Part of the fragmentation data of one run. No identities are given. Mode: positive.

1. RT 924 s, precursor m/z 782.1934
data <- data.frame(x = c(184.0737, 185.0781, 224.0667, 301.0594, 356.0672, 357.0672, 782.1875),
  I = c(100, 5, 4, 5, 6, 9, 54))

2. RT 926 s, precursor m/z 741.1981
data <- data.frame(x = c(149.0449, 167.0556, 221.0863, 225.0440, 239.0946, 240.0970, 281.0530, 285.0084, 299.0624, 300.0619, 301.0609, 341.0217, 344.9757, 355.0703, 359.0305, 360.0300, 415.0375, 416.0396),
  I = c(21, 44, 9, 24, 36, 9, 19, 12, 100, 22, 11, 12, 15, 15, 50, 16, 20, 10))

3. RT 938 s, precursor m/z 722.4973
data <- data.frame(x = c(383.1389, 439.2049, 440.2077, 495.2679, 496.2693, 497.2694, 551.3287, 552.3339, 553.3332, 607.3903, 608.3977, 609.3906, 663.4527, 664.4562, 665.4669, 685.4358),
  I = c(5, 17, 5, 100, 32, 4, 96, 37, 5, 74, 24, 4, 34, 18, 5, 38))

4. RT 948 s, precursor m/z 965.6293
data <- data.frame(x = c(107.0805, 162.9175, 163.0658, 185.0417, 188.9038, 261.2199, 297.1307, 328.1215, 372.0309, 528.3083, 552.3399, 681.3773, 682.2757, 682.3503, 687.3873, 688.3830, 689.4026, 779.7427),
  I = c(53, 55, 51, 52, 51, 71, 54, 66, 54, 58, 55, 71, 53, 100, 96, 88, 64, 59))

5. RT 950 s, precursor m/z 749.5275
data <- data.frame(x = c(109.1029, 113.0053, 137.0585, 261.2215, 277.1796, 278.1796, 293.1885, 313.2776, 493.2837, 494.2807, 497.3050, 498.2997, 589.4445, 605.3813, 619.4688, 709.3767, 710.3892, 711.3820),
  I = c(18, 14, 21, 15, 60, 20, 15, 19, 100, 32, 35, 15, 25, 15, 21, 30, 43, 19))

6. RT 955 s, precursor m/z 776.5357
data <- data.frame(x = c(117.0898, 157.1263, 184.0749, 193.0947, 233.1746, 243.0855, 274.1117, 313.2747, 493.2727, 494.2923, 496.2930, 497.3069, 498.3073, 499.2086, 519.2924, 520.2927, 521.1501, 776.5382),
  I = c(3, 3, 5, 3, 4, 4, 4, 7, 10, 3, 3, 31, 9, 3, 24, 7, 3, 100))

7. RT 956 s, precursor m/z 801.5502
data <- data.frame(x = c(95.0869, 111.0802, 151.1479, 163.1137, 177.1198, 184.9918, 222.1134, 243.0807, 251.8475, 321.1044, 337.2771, 341.1484, 499.3120, 521.3116, 522.3151, 523.3303, 774.4600, 801.5469),
  I = c(2, 2, 2, 2, 2, 2, 2, 3, 2, 2, 3, 2, 3, 27, 15, 2, 2, 100))

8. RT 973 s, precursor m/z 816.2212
data <- data.frame(x = c(149.0457, 167.0560, 221.0818, 225.0417, 239.0982, 240.0952, 281.0528, 285.0108, 286.0161, 299.0631, 300.0573, 344.9847, 355.0708, 356.0674, 357.0658, 359.0317, 415.0409, 419.0036),
  I = c(17, 33, 20, 15, 47, 12, 19, 37, 13, 78, 22, 14, 100, 36, 17, 36, 18, 18))

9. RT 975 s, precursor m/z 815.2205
data <- data.frame(x = c(149.0466, 167.0547, 221.0854, 225.0470, 239.0949, 281.0512, 285.0083, 286.0141, 299.0318, 299.0625, 344.9843, 355.0720, 356.0686, 357.0681, 359.0311, 360.0268, 415.0349, 418.9999),
  I = c(19, 31, 17, 34, 70, 18, 39, 13, 14, 78, 20, 100, 26, 29, 36, 13, 20, 17))

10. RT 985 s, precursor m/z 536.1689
data <- data.frame(x = c(167.0563, 168.0636, 223.0647, 225.0441, 239.0954, 262.2524, 281.0501, 282.2442, 282.2802, 283.2769, 299.0602, 300.0651, 301.0570, 336.8054, 344.9757, 359.0317, 360.0261, 415.0390),
  I = c(36, 13, 12, 11, 15, 23, 16, 12, 100, 12, 90, 30, 21, 14, 22, 11, 11, 15))

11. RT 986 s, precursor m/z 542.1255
data <- data.frame(x = c(175.1352, 223.0607, 237.1153, 256.2673, 257.2652, 281.1031, 283.2700, 284.2650, 284.2955, 302.0258, 311.1388, 311.2993, 346.9922, 469.2728, 485.4017, 512.2482, 540.5400, 542.1223),
  I = c(10, 18, 14, 33, 13, 11, 26, 14, 14, 10, 10, 35, 10, 11, 11, 10, 26, 100))

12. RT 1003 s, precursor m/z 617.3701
data <- data.frame(x = c(137.0962, 219.1713, 220.1753, 259.1651, 289.1439, 331.9507, 351.1265, 391.9769, 393.9708, 413.9693, 415.9763, 455.9780, 475.9986, 477.9896, 540.0104, 558.0214, 615.5237, 615.5775),
  I = c(14, 100, 21, 14, 16, 14, 21, 17, 20, 18, 18, 38, 17, 26, 87, 15, 15, 82))

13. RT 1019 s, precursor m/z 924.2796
data <- data.frame(x = c(167.0544, 223.0656, 281.0548, 285.0130, 299.0634, 341.0252, 355.0744, 356.0744, 357.0701, 359.0314, 360.0287, 361.0258, 371.1018, 373.0891, 429.0936, 430.0862, 445.1248, 922.0134),
  I = c(14, 23, 17, 22, 42, 11, 100, 36, 17, 56, 12, 14, 39, 12, 35, 16, 16, 12))

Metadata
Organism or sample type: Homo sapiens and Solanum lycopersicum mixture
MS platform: maXis
Study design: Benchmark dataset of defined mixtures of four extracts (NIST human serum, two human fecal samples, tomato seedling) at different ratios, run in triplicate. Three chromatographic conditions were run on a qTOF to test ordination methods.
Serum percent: 50
Extract: 70/30 methanol/water, SPE Oasis HLB
Material: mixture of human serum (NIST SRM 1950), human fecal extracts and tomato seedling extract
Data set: Gradient benchmark dataset for ordination methods (q-TOF data only)
Keywords: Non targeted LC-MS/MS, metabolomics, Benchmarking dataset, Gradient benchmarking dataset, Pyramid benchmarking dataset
